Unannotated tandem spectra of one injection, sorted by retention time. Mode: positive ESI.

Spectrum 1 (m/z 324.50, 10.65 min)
<pre>
#1 (111.118 312)
#2 (112.894 362)
#3 (133.088 292)
#4 (199.169 528)
#5 (201.045 469)
#6 (263.176 280)
#7 (269.129 313)
#8 (283.177 512)
#9 (297.184 268)
#10 (301.140 1000)
#11 (305.090 654)
#12 (308.214 307)
#13 (309.180 334)
#14 (310.201 797)
#15 (311.203 385)
#16 (317.115 729)
#17 (319.132 325)
#18 (322.236 434)
</pre>

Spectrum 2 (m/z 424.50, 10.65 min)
<pre>
#1 (89.062 462)
#2 (99.045 427)
#3 (112.896 479)
#4 (133.087 394)
#5 (149.028 388)
#6 (207.034 696)
#7 (295.104 414)
#8 (381.231 383)
#9 (401.240 483)
#10 (405.037 529)
#11 (405.178 615)
#12 (406.293 842)
#13 (407.166 509)
#14 (409.188 1000)
#15 (411.234 489)
#16 (412.239 512)
#17 (420.281 651)
#18 (421.158 402)
</pre>

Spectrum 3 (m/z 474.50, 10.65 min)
<pre>
#1 (147.068 409)
#2 (207.034 296)
#3 (221.087 416)
#4 (295.107 262)
#5 (341.022 1000)
#6 (342.017 309)
#7 (343.017 261)
#8 (369.124 249)
#9 (429.090 473)
#10 (445.115 860)
#11 (446.128 370)
#12 (447.121 313)
#13 (457.275 228)
#14 (459.284 260)
#15 (460.252 245)
#16 (461.290 385)
#17 (462.152 286)
#18 (464.287 327)
</pre>

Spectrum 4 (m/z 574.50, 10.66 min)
<pre>
#1 (112.894 251)
#2 (551.229 368)
#3 (552.237 1000)
#4 (553.246 691)
#5 (554.248 716)
#6 (555.235 442)
#7 (558.226 423)
#8 (559.097 221)
#9 (559.272 371)
#10 (560.250 246)
#11 (561.365 321)
#12 (562.348 223)
#13 (563.389 235)
#14 (564.359 273)
#15 (565.248 536)
#16 (567.262 534)
#17 (569.171 814)
#18 (571.249 248)
</pre>

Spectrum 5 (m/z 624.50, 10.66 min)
<pre>
#1 (221.082 199)
#2 (355.071 544)
#3 (356.073 289)
#4 (357.063 126)
#5 (592.344 133)
#6 (592.686 108)
#7 (603.382 113)
#8 (605.322 215)
#9 (610.179 1000)
#10 (611.190 496)
#11 (611.264 99)
#12 (612.187 430)
#13 (613.181 233)
#14 (613.329 207)
#15 (614.188 161)
#16 (615.319 123)
#17 (621.024 98)
#18 (621.354 154)
</pre>

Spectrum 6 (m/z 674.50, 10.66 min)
<pre>
#1 (341.022 320)
#2 (429.092 429)
#3 (430.096 369)
#4 (431.099 370)
#5 (592.676 352)
#6 (650.348 614)
#7 (650.700 380)
#8 (651.392 295)
#9 (655.320 480)
#10 (656.256 270)
#11 (656.335 271)
#12 (657.355 1000)
#13 (657.685 383)
#14 (658.025 444)
#15 (663.398 642)
#16 (664.420 448)
#17 (664.683 435)
#18 (665.381 335)
</pre>

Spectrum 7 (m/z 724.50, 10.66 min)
<pre>
#1 (672.403 349)
#2 (690.383 354)
#3 (701.380 799)
#4 (701.551 277)
#5 (703.577 300)
#6 (704.387 1000)
#7 (705.097 278)
#8 (705.239 517)
#9 (705.394 521)
#10 (707.442 460)
#11 (708.447 641)
#12 (710.349 319)
#13 (712.400 599)
#14 (714.375 423)
#15 (715.365 869)
#16 (716.376 442)
#17 (718.358 504)
#18 (722.422 566)
</pre>

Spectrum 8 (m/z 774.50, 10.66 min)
<pre>
#1 (282.054 224)
#2 (692.264 222)
#3 (735.431 326)
#4 (752.461 250)
#5 (753.480 231)
#6 (754.382 231)
#7 (756.842 364)
#8 (757.346 618)
#9 (757.406 485)
#10 (758.223 1000)
#11 (759.206 615)
#12 (760.230 703)
#13 (761.233 402)
#14 (762.331 332)
#15 (769.393 737)
#16 (770.314 267)
#17 (770.439 401)
#18 (771.364 267)
</pre>

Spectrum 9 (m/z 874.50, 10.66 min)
<pre>
#1 (853.453 198)
#2 (853.651 252)
#3 (853.854 247)
#4 (854.049 192)
#5 (855.148 148)
#6 (856.646 247)
#7 (856.846 247)
#8 (857.255 168)
#9 (858.460 198)
#10 (858.649 163)
#11 (861.046 252)
#12 (861.242 169)
#13 (861.446 1000)
#14 (862.442 292)
#15 (863.497 153)
#16 (865.436 253)
#17 (865.831 154)
#18 (869.429 189)
</pre>

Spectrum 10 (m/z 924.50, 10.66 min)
<pre>
#1 (902.497 99)
#2 (903.463 131)
#3 (905.472 753)
#4 (906.480 1000)
#5 (906.983 854)
#6 (907.491 508)
#7 (907.994 192)
#8 (908.489 139)
#9 (909.491 128)
#10 (910.505 96)
#11 (914.291 99)
#12 (916.559 124)
#13 (917.487 246)
#14 (917.979 243)
#15 (918.473 154)
#16 (919.002 125)
#17 (921.496 365)
#18 (922.508 268)
</pre>

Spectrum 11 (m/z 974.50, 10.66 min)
<pre>
#1 (950.501 511)
#2 (951.006 595)
#3 (951.502 416)
#4 (952.001 141)
#5 (953.001 203)
#6 (953.503 233)
#7 (957.424 142)
#8 (958.474 153)
#9 (960.986 384)
#10 (961.476 312)
#11 (962.004 196)
#12 (965.506 1000)
#13 (966.538 274)
#14 (967.520 170)
#15 (968.990 146)
#16 (969.975 185)
#17 (970.492 192)
#18 (971.972 158)
</pre>

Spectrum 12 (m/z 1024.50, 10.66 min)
<pre>
#1 (1004.503 494)
#2 (1005.003 521)
#3 (1005.500 292)
#4 (1005.996 175)
#5 (1008.023 179)
#6 (1008.514 162)
#7 (1009.551 1000)
#8 (1010.037 141)
#9 (1010.571 508)
#10 (1011.031 134)
#11 (1011.557 359)
#12 (1012.514 432)
#13 (1012.990 234)
#14 (1013.512 243)
#15 (1015.488 180)
#16 (1016.007 198)
#17 (1019.165 126)
#18 (1024.491 122)
</pre>

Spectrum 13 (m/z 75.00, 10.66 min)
<pre>
#1 (52.035 21)
#2 (53.003 135)
#3 (53.039 50)
#4 (55.056 36)
#5 (56.050 66)
#6 (57.035 34)
#7 (59.051 1000)
#8 (60.042 66)
#9 (60.060 45)
#10 (60.081 26)
#11 (61.039 122)
#12 (65.038 23)
#13 (69.045 215)
#14 (72.080 50)
</pre>

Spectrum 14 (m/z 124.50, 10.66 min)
<pre>
#1 (55.054 40)
#2 (56.049 68)
#3 (58.065 593)
#4 (59.049 95)
#5 (59.072 232)
#6 (61.035 48)
#7 (65.037 86)
#8 (70.064 106)
#9 (72.079 89)
#10 (73.062 34)
#11 (84.080 47)
#12 (86.094 36)
#13 (91.055 36)
#14 (104.107 34)
#15 (108.075 54)
#16 (118.085 1000)
#17 (119.088 73)
#18 (121.027 52)
</pre>

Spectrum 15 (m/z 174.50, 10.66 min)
<pre>
#1 (67.054 303)
#2 (70.065 539)
#3 (73.066 291)
#4 (84.081 487)
#5 (84.960 370)
#6 (103.041 450)
#7 (107.050 625)
#8 (115.053 555)
#9 (130.090 668)
#10 (131.090 304)
#11 (135.045 707)
#12 (149.024 882)
#13 (157.099 307)
#14 (162.115 1000)
#15 (163.042 387)
#16 (163.121 361)
#17 (170.060 367)
#18 (171.151 408)
</pre>

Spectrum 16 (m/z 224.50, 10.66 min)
<pre>
#1 (73.064 236)
#2 (77.038 240)
#3 (91.053 283)
#4 (93.069 246)
#5 (131.093 294)
#6 (146.059 238)
#7 (149.022 1000)
#8 (155.066 256)
#9 (159.063 357)
#10 (165.053 686)
#11 (195.118 226)
#12 (203.053 418)
#13 (205.157 786)
#14 (206.168 248)
#15 (214.092 273)
#16 (218.115 229)
#17 (220.180 262)
#18 (222.112 240)
</pre>

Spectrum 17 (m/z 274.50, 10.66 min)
<pre>
#1 (57.070 31)
#2 (104.108 96)
#3 (121.029 34)
#4 (125.001 58)
#5 (149.024 1000)
#6 (150.027 100)
#7 (161.097 35)
#8 (205.088 97)
#9 (211.129 25)
#10 (221.021 40)
#11 (236.993 40)
#12 (253.183 32)
#13 (255.066 118)
#14 (256.073 38)
#15 (257.084 40)
#16 (258.111 130)
#17 (259.117 27)
#18 (270.283 25)
</pre>

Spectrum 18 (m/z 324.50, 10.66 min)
<pre>
#1 (85.029 826)
#2 (98.983 644)
#3 (112.895 1000)
#4 (114.894 479)
#5 (171.117 581)
#6 (197.930 520)
#7 (201.046 809)
#8 (215.037 450)
#9 (227.128 460)
#10 (229.112 441)
#11 (301.143 508)
#12 (302.218 587)
#13 (307.142 750)
#14 (309.135 752)
#15 (310.205 949)
#16 (313.158 736)
#17 (316.144 435)
#18 (317.119 708)
</pre>

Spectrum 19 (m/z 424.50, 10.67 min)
<pre>
#1 (89.059 434)
#2 (133.086 676)
#3 (177.113 551)
#4 (207.031 389)
#5 (221.086 604)
#6 (296.110 479)
#7 (341.013 599)
#8 (365.160 429)
#9 (399.206 428)
#10 (405.183 452)
#11 (406.298 433)
#12 (409.196 784)
#13 (411.228 1000)
#14 (412.244 659)
#15 (413.210 457)
#16 (413.260 458)
#17 (415.228 990)
#18 (421.012 461)
</pre>

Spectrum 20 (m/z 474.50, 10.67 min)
<pre>
#1 (133.083 414)
#2 (147.062 321)
#3 (221.083 367)
#4 (295.099 357)
#5 (341.016 894)
#6 (342.014 343)
#7 (369.117 284)
#8 (429.083 780)
#9 (431.081 320)
#10 (442.279 257)
#11 (445.118 1000)
#12 (446.118 512)
#13 (447.107 299)
#14 (451.205 260)
#15 (460.264 310)
#16 (461.275 263)
#17 (462.269 446)
#18 (463.269 278)
</pre>

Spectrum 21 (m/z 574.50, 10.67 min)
<pre>
#1 (112.896 181)
#2 (551.253 449)
#3 (552.235 1000)
#4 (553.248 467)
#5 (553.320 183)
#6 (554.248 401)
#7 (554.318 200)
#8 (557.086 201)
#9 (558.236 367)
#10 (560.346 219)
#11 (561.359 352)
#12 (565.258 589)
#13 (567.276 793)
#14 (569.185 560)
#15 (569.349 202)
#16 (570.182 408)
#17 (570.331 372)
#18 (572.205 202)
</pre>

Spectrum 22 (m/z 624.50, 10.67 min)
<pre>
#1 (281.056 194)
#2 (355.072 689)
#3 (356.073 262)
#4 (357.067 188)
#5 (592.009 173)
#6 (592.347 148)
#7 (607.386 125)
#8 (609.310 111)
#9 (610.188 1000)
#10 (611.190 621)
#11 (612.184 542)
#12 (613.190 246)
#13 (614.181 207)
#14 (617.392 136)
#15 (620.399 243)
#16 (621.016 386)
#17 (621.352 470)
#18 (621.688 147)
</pre>

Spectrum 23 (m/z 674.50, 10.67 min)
<pre>
#1 (112.898 369)
#2 (175.125 242)
#3 (281.053 237)
#4 (341.012 262)
#5 (355.081 440)
#6 (429.090 794)
#7 (650.426 234)
#8 (650.693 398)
#9 (655.339 469)
#10 (657.348 1000)
#11 (657.698 454)
#12 (658.018 472)
#13 (658.361 490)
#14 (662.401 727)
#15 (663.013 326)
#16 (664.435 749)
#17 (665.349 291)
#18 (669.324 400)
</pre>

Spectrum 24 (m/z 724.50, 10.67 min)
<pre>
#1 (592.228 387)
#2 (678.301 412)
#3 (683.356 339)
#4 (701.375 1000)
#5 (703.350 537)
#6 (703.574 462)
#7 (704.401 309)
#8 (705.357 497)
#9 (707.131 344)
#10 (707.419 557)
#11 (708.408 383)
#12 (709.307 307)
#13 (711.445 307)
#14 (713.318 405)
#15 (715.365 292)
#16 (718.408 601)
#17 (719.393 543)
#18 (721.385 425)
</pre>

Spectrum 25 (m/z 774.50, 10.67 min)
<pre>
#1 (429.087 263)
#2 (564.791 268)
#3 (752.457 624)
#4 (753.487 448)
#5 (757.338 371)
#6 (757.384 858)
#7 (758.225 1000)
#8 (758.542 350)
#9 (759.232 803)
#10 (759.339 334)
#11 (760.230 429)
#12 (761.197 273)
#13 (764.442 472)
#14 (765.364 547)
#15 (766.469 431)
#16 (768.497 413)
#17 (769.499 431)
#18 (772.464 431)
</pre>

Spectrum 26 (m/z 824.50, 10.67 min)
<pre>
#1 (343.202 299)
#2 (457.242 687)
#3 (458.243 218)
#4 (801.392 365)
#5 (802.420 303)
#6 (804.460 259)
#7 (805.418 351)
#8 (806.846 237)
#9 (807.470 237)
#10 (812.240 215)
#11 (812.452 391)
#12 (817.414 1000)
#13 (818.428 399)
#14 (819.441 482)
</pre>

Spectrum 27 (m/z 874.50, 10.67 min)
<pre>
#1 (853.452 152)
#2 (853.653 215)
#3 (853.851 135)
#4 (854.653 135)
#5 (856.443 135)
#6 (856.644 165)
#7 (856.845 224)
#8 (857.054 152)
#9 (857.436 207)
#10 (858.895 181)
#11 (861.247 230)
#12 (861.439 1000)
#13 (862.458 416)
#14 (863.456 145)
#15 (865.244 140)
#16 (865.450 161)
#17 (866.049 132)
#18 (868.841 191)
</pre>

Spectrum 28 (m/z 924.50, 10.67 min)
<pre>
#1 (905.464 760)
#2 (906.482 1000)
#3 (906.984 582)
#4 (907.475 531)
#5 (907.972 242)
#6 (908.227 121)
#7 (908.467 124)
#8 (909.496 180)
#9 (909.970 124)
#10 (910.481 124)
#11 (917.474 374)
#12 (917.976 243)
#13 (918.477 174)
#14 (919.516 153)
#15 (920.474 160)
#16 (920.964 180)
#17 (921.488 335)
#18 (922.505 220)
</pre>

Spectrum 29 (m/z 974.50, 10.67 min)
<pre>
#1 (950.498 667)
#2 (951.001 1000)
#3 (951.503 608)
#4 (952.007 270)
#5 (952.483 129)
#6 (953.001 217)
#7 (953.498 258)
#8 (960.990 413)
#9 (961.491 555)
#10 (961.987 297)
#11 (962.501 289)
#12 (964.506 123)
#13 (965.526 528)
#14 (966.548 285)
#15 (968.969 179)
#16 (969.483 282)
#17 (969.986 207)
#18 (971.985 130)
</pre>

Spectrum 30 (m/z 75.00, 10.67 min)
<pre>
#1 (53.002 88)
#2 (53.039 80)
#3 (56.050 33)
#4 (58.065 33)
#5 (59.053 1000)
#6 (60.048 180)
#7 (60.080 25)
#8 (61.034 246)
#9 (67.985 36)
#10 (69.045 173)
#11 (70.064 92)
#12 (72.045 28)
#13 (72.082 28)
#14 (73.064 28)
</pre>

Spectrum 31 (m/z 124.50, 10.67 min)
<pre>
#1 (55.052 34)
#2 (57.032 42)
#3 (58.064 502)
#4 (59.049 74)
#5 (59.072 172)
#6 (65.037 60)
#7 (70.064 79)
#8 (72.079 65)
#9 (73.063 54)
#10 (83.041 37)
#11 (84.043 69)
#12 (86.092 53)
#13 (103.051 37)
#14 (108.079 47)
#15 (109.009 52)
#16 (118.086 1000)
#17 (121.030 85)
#18 (122.092 33)
</pre>

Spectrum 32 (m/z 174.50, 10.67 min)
<pre>
#1 (70.064 341)
#2 (84.080 413)
#3 (84.958 181)
#4 (103.039 178)
#5 (105.067 192)
#6 (115.053 451)
#7 (120.078 215)
#8 (121.026 215)
#9 (130.086 242)
#10 (133.064 193)
#11 (135.043 543)
#12 (142.063 282)
#13 (143.116 239)
#14 (149.024 541)
#15 (157.094 240)
#16 (162.113 592)
#17 (163.041 219)
#18 (170.059 1000)
</pre>

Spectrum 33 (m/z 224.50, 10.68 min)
<pre>
#1 (73.064 195)
#2 (91.053 283)
#3 (93.069 187)
#4 (121.064 197)
#5 (129.068 265)
#6 (147.078 182)
#7 (149.022 1000)
#8 (159.063 389)
#9 (165.052 389)
#10 (188.068 273)
#11 (203.051 319)
#12 (203.140 205)
#13 (205.156 634)
#14 (208.139 243)
#15 (209.200 237)
#16 (214.085 196)
#17 (217.103 234)
#18 (222.107 207)
</pre>

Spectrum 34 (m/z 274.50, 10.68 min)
<pre>
#1 (57.071 27)
#2 (104.107 75)
#3 (119.085 26)
#4 (121.028 32)
#5 (124.999 36)
#6 (149.024 1000)
#7 (150.027 127)
#8 (151.028 27)
#9 (205.086 67)
#10 (210.117 25)
#11 (221.021 22)
#12 (255.067 108)
#13 (256.069 20)
#14 (258.113 109)
</pre>

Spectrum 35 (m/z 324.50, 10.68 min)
<pre>
#1 (111.118 491)
#2 (112.892 722)
#3 (127.076 522)
#4 (197.927 824)
#5 (201.046 1000)
#6 (242.144 435)
#7 (246.075 745)
#8 (283.175 448)
#9 (300.191 640)
#10 (301.140 876)
#11 (305.100 603)
#12 (305.207 464)
#13 (307.253 442)
#14 (309.230 467)
#15 (310.196 936)
#16 (311.244 559)
#17 (317.120 662)
#18 (321.130 402)
</pre>

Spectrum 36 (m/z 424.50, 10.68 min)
<pre>
#1 (89.057 720)
#2 (114.892 445)
#3 (133.085 814)
#4 (149.021 506)
#5 (185.116 1000)
#6 (207.033 438)
#7 (295.101 570)
#8 (341.020 742)
#9 (385.143 647)
#10 (405.039 444)
#11 (405.188 475)
#12 (406.292 502)
#13 (408.207 555)
#14 (409.215 588)
#15 (412.234 699)
#16 (413.163 447)
#17 (413.250 618)
#18 (421.017 712)
</pre>

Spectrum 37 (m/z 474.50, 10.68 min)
<pre>
#1 (133.086 351)
#2 (147.065 271)
#3 (207.031 209)
#4 (221.083 289)
#5 (295.101 238)
#6 (341.015 1000)
#7 (369.121 312)
#8 (429.089 581)
#9 (445.123 800)
#10 (446.112 292)
#11 (447.123 277)
#12 (453.202 272)
#13 (461.284 402)
#14 (462.264 305)
#15 (463.160 207)
#16 (463.275 215)
#17 (464.291 342)
#18 (472.806 225)
</pre>

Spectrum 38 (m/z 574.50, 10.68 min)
<pre>
#1 (112.897 241)
#2 (320.717 185)
#3 (552.240 1000)
#4 (553.215 256)
#5 (553.266 511)
#6 (554.247 788)
#7 (555.254 244)
#8 (558.255 336)
#9 (559.251 200)
#10 (559.336 266)
#11 (560.249 245)
#12 (560.329 212)
#13 (563.302 200)
#14 (564.304 200)
#15 (565.215 269)
#16 (568.291 246)
#17 (569.182 406)
#18 (569.304 451)
</pre>

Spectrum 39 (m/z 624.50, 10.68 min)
<pre>
#1 (221.084 196)
#2 (281.051 160)
#3 (355.071 640)
#4 (356.072 174)
#5 (357.064 152)
#6 (592.680 120)
#7 (603.348 121)
#8 (609.294 126)
#9 (610.187 1000)
#10 (611.189 532)
#11 (612.182 387)
#12 (613.324 145)
#13 (614.188 127)
#14 (619.396 127)
#15 (621.016 646)
#16 (621.355 569)
#17 (621.689 256)
#18 (622.365 127)
</pre>

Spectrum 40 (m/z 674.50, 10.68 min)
<pre>
#1 (341.017 391)
#2 (429.088 449)
#3 (430.077 292)
#4 (585.148 275)
#5 (592.341 382)
#6 (650.358 387)
#7 (650.695 469)
#8 (657.348 1000)
#9 (657.682 485)
#10 (658.022 306)
#11 (663.415 278)
#12 (664.437 433)
#13 (665.420 333)
#14 (669.361 351)
#15 (670.303 533)
#16 (670.367 266)
#17 (671.325 604)
#18 (672.347 391)
</pre>

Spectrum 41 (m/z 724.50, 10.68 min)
<pre>
#1 (678.307 322)
#2 (701.377 1000)
#3 (701.540 380)
#4 (702.339 293)
#5 (704.367 311)
#6 (704.886 605)
#7 (705.070 398)
#8 (707.447 502)
#9 (708.446 434)
#10 (709.284 276)
#11 (709.452 311)
#12 (715.377 453)
#13 (715.856 277)
#14 (718.357 366)
#15 (719.412 281)
#16 (720.380 350)
#17 (720.799 313)
#18 (722.428 524)
</pre>

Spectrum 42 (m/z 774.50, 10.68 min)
<pre>
#1 (112.893 335)
#2 (503.106 380)
#3 (674.310 418)
#4 (751.436 640)
#5 (756.832 466)
#6 (757.353 843)
#7 (757.412 443)
#8 (758.216 1000)
#9 (758.355 579)
#10 (759.208 512)
#11 (759.367 510)
#12 (760.302 309)
#13 (761.198 534)
#14 (764.378 423)
#15 (766.383 557)
#16 (766.486 310)
#17 (767.382 310)
#18 (771.335 313)
</pre>

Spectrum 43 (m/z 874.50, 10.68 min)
<pre>
#1 (853.660 220)
#2 (853.868 220)
#3 (854.046 170)
#4 (857.249 226)
#5 (857.451 170)
#6 (858.245 270)
#7 (858.891 175)
#8 (859.428 166)
#9 (860.430 193)
#10 (861.442 1000)
#11 (862.441 316)
#12 (863.439 177)
#13 (864.413 204)
#14 (864.835 155)
#15 (865.442 199)
#16 (866.063 199)
#17 (867.501 267)
#18 (869.430 321)
</pre>

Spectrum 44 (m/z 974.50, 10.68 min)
<pre>
#1 (950.498 592)
#2 (950.998 1000)
#3 (951.495 555)
#4 (951.999 139)
#5 (952.996 204)
#6 (953.495 249)
#7 (960.982 539)
#8 (961.486 357)
#9 (961.984 282)
#10 (962.483 182)
#11 (965.513 385)
#12 (966.511 117)
#13 (967.519 117)
#14 (968.977 229)
#15 (969.477 251)
#16 (969.991 154)
#17 (971.979 174)
#18 (972.498 171)
</pre>

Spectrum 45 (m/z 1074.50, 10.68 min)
<pre>
#1 (1051.328 413)
#2 (1051.582 879)
#3 (1051.831 871)
#4 (1052.085 1000)
#5 (1052.330 797)
#6 (1052.582 429)
#7 (1052.831 201)
#8 (1053.585 246)
#9 (1057.328 271)
#10 (1057.577 288)
#11 (1057.827 207)
#12 (1061.062 334)
#13 (1061.323 504)
#14 (1061.569 398)
#15 (1061.819 386)
#16 (1062.067 311)
#17 (1066.812 276)
#18 (1070.813 221)
</pre>

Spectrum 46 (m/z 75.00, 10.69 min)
<pre>
#1 (51.023 31)
#2 (53.001 44)
#3 (53.041 44)
#4 (55.054 24)
#5 (58.064 56)
#6 (59.048 1000)
#7 (60.048 60)
#8 (60.080 98)
#9 (61.036 176)
#10 (69.044 138)
#11 (70.064 41)
#12 (72.042 28)
#13 (72.082 89)
#14 (73.078 28)
</pre>

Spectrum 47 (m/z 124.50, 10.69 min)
<pre>
#1 (58.065 648)
#2 (58.895 46)
#3 (59.050 186)
#4 (59.073 273)
#5 (65.040 104)
#6 (70.065 110)
#7 (72.081 90)
#8 (73.065 55)
#9 (77.038 74)
#10 (84.046 67)
#11 (86.097 76)
#12 (104.108 57)
#13 (115.075 69)
#14 (118.087 1000)
#15 (119.090 130)
#16 (120.091 48)
#17 (121.028 142)
#18 (121.096 51)
</pre>

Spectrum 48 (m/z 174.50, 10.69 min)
<pre>
#1 (70.064 180)
#2 (84.079 126)
#3 (103.044 105)
#4 (105.068 111)
#5 (115.052 529)
#6 (116.060 122)
#7 (120.079 144)
#8 (130.087 150)
#9 (133.062 119)
#10 (135.043 174)
#11 (142.064 218)
#12 (143.115 143)
#13 (149.022 195)
#14 (157.096 102)
#15 (158.095 130)
#16 (162.112 254)
#17 (170.059 1000)
#18 (171.065 227)
</pre>

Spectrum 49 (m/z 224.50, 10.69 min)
<pre>
#1 (73.064 280)
#2 (111.115 284)
#3 (129.066 353)
#4 (149.023 955)
#5 (159.064 757)
#6 (165.056 640)
#7 (173.086 258)
#8 (177.053 395)
#9 (177.125 409)
#10 (202.067 328)
#11 (203.052 542)
#12 (205.161 1000)
#13 (208.124 239)
#14 (209.142 241)
#15 (217.112 520)
#16 (219.174 373)
#17 (220.181 441)
#18 (222.117 383)
</pre>

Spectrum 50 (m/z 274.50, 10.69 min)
<pre>
#1 (57.068 25)
#2 (104.105 94)
#3 (121.029 30)
#4 (124.999 28)
#5 (149.023 1000)
#6 (150.025 108)
#7 (184.070 30)
#8 (201.049 39)
#9 (205.085 94)
#10 (221.017 44)
#11 (223.102 28)
#12 (236.994 29)
#13 (253.144 26)
#14 (255.066 187)
#15 (256.066 25)
#16 (258.113 183)
#17 (270.281 39)
#18 (271.194 29)
</pre>

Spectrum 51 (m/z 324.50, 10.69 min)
<pre>
#1 (98.983 411)
#2 (112.897 570)
#3 (197.930 407)
#4 (199.171 468)
#5 (201.047 455)
#6 (284.209 366)
#7 (301.140 682)
#8 (302.119 375)
#9 (305.096 723)
#10 (309.172 723)
#11 (310.203 1000)
#12 (311.201 492)
#13 (313.165 328)
#14 (314.306 327)
#15 (315.133 327)
#16 (317.113 404)
#17 (319.122 442)
#18 (321.132 646)
</pre>

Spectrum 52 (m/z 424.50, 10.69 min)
<pre>
#1 (112.894 760)
#2 (133.085 649)
#3 (149.022 454)
#4 (207.029 465)
#5 (221.082 552)
#6 (281.051 527)
#7 (297.111 560)
#8 (341.023 615)
#9 (365.192 434)
#10 (403.171 572)
#11 (405.193 614)
#12 (406.292 536)
#13 (409.194 1000)
#14 (411.231 831)
#15 (412.230 502)
#16 (414.263 467)
#17 (415.249 582)
#18 (419.163 503)
</pre>

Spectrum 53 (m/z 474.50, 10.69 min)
<pre>
#1 (112.897 180)
#2 (147.068 259)
#3 (207.035 240)
#4 (221.086 262)
#5 (281.054 211)
#6 (295.105 222)
#7 (341.020 1000)
#8 (342.021 198)
#9 (343.014 250)
#10 (369.118 157)
#11 (429.101 320)
#12 (430.086 182)
#13 (431.102 157)
#14 (445.126 391)
#15 (446.117 193)
#16 (447.118 385)
#17 (460.261 147)
#18 (462.146 162)
</pre>

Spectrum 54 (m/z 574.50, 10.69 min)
<pre>
#1 (221.083 184)
#2 (297.078 197)
#3 (552.244 1000)
#4 (553.239 620)
#5 (553.324 250)
#6 (554.249 358)
#7 (555.251 301)
#8 (558.250 372)
#9 (559.339 271)
#10 (560.309 271)
#11 (562.486 231)
#12 (566.354 201)
#13 (567.253 334)
#14 (569.182 264)
#15 (569.296 427)
#16 (570.193 183)
#17 (571.337 192)
#18 (572.291 254)
</pre>

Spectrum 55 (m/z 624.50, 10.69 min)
<pre>
#1 (221.083 180)
#2 (281.049 196)
#3 (355.068 591)
#4 (357.068 173)
#5 (592.005 161)
#6 (610.182 1000)
#7 (611.183 572)
#8 (611.293 163)
#9 (612.183 531)
#10 (613.181 178)
#11 (613.307 232)
#12 (615.301 164)
#13 (616.178 164)
#14 (618.361 159)
#15 (620.391 160)
#16 (621.020 520)
#17 (621.353 786)
#18 (621.684 335)
</pre>

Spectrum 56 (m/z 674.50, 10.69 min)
<pre>
#1 (355.060 445)
#2 (429.088 1000)
#3 (633.366 454)
#4 (636.532 410)
#5 (648.415 505)
#6 (650.379 509)
#7 (650.690 415)
#8 (653.311 395)
#9 (655.333 559)
#10 (657.345 909)
#11 (658.285 648)
#12 (658.357 396)
#13 (661.384 649)
#14 (663.428 512)
#15 (664.399 422)
#16 (664.448 772)
#17 (666.323 419)
#18 (671.295 468)
</pre>

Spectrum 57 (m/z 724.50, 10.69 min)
<pre>
#1 (184.074 375)
#2 (219.027 350)
#3 (701.349 652)
#4 (701.387 730)
#5 (701.911 339)
#6 (703.360 573)
#7 (703.597 653)
#8 (704.381 418)
#9 (704.561 415)
#10 (704.895 391)
#11 (705.128 364)
#12 (707.412 572)
#13 (708.474 575)
#14 (712.418 553)
#15 (715.361 471)
#16 (720.400 580)
#17 (721.231 420)
#18 (722.464 1000)
</pre>

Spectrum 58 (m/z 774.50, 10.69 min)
<pre>
#1 (432.225 212)
#2 (505.143 215)
#3 (750.351 262)
#4 (752.477 436)
#5 (753.832 210)
#6 (756.847 315)
#7 (757.368 1000)
#8 (758.239 526)
#9 (759.211 333)
#10 (760.221 738)
#11 (760.450 264)
#12 (762.416 314)
#13 (763.479 280)
#14 (764.447 210)
#15 (766.463 492)
#16 (768.480 281)
#17 (771.307 425)
#18 (771.428 211)
</pre>

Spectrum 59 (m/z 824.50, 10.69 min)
<pre>
#1 (457.246 1000)
#2 (801.446 489)
#3 (801.930 653)
#4 (802.387 531)
#5 (806.492 646)
#6 (812.439 608)
#7 (817.398 703)
#8 (817.456 654)
#9 (817.861 558)
#10 (818.420 516)
#11 (820.442 608)
#12 (822.698 700)
</pre>

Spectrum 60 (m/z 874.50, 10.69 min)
<pre>
#1 (853.462 458)
#2 (853.656 658)
#3 (854.465 606)
#4 (856.849 620)
#5 (857.047 553)
#6 (857.455 512)
#7 (858.261 390)
#8 (858.948 485)
#9 (861.243 460)
#10 (861.442 1000)
#11 (862.079 526)
#12 (862.446 688)
#13 (862.642 404)
#14 (863.443 716)
#15 (864.443 648)
#16 (865.246 447)
#17 (865.450 393)
#18 (868.433 380)
</pre>

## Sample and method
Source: Homo sapiens
Mass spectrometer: TripleTOF 5600+
Material: serum
Method: SWATH positive mode
Clinical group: NASH without carcinoma
Title: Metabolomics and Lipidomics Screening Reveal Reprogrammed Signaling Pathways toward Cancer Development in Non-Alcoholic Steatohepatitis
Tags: NASH, HCC, Cancer, Metabolomics
Repository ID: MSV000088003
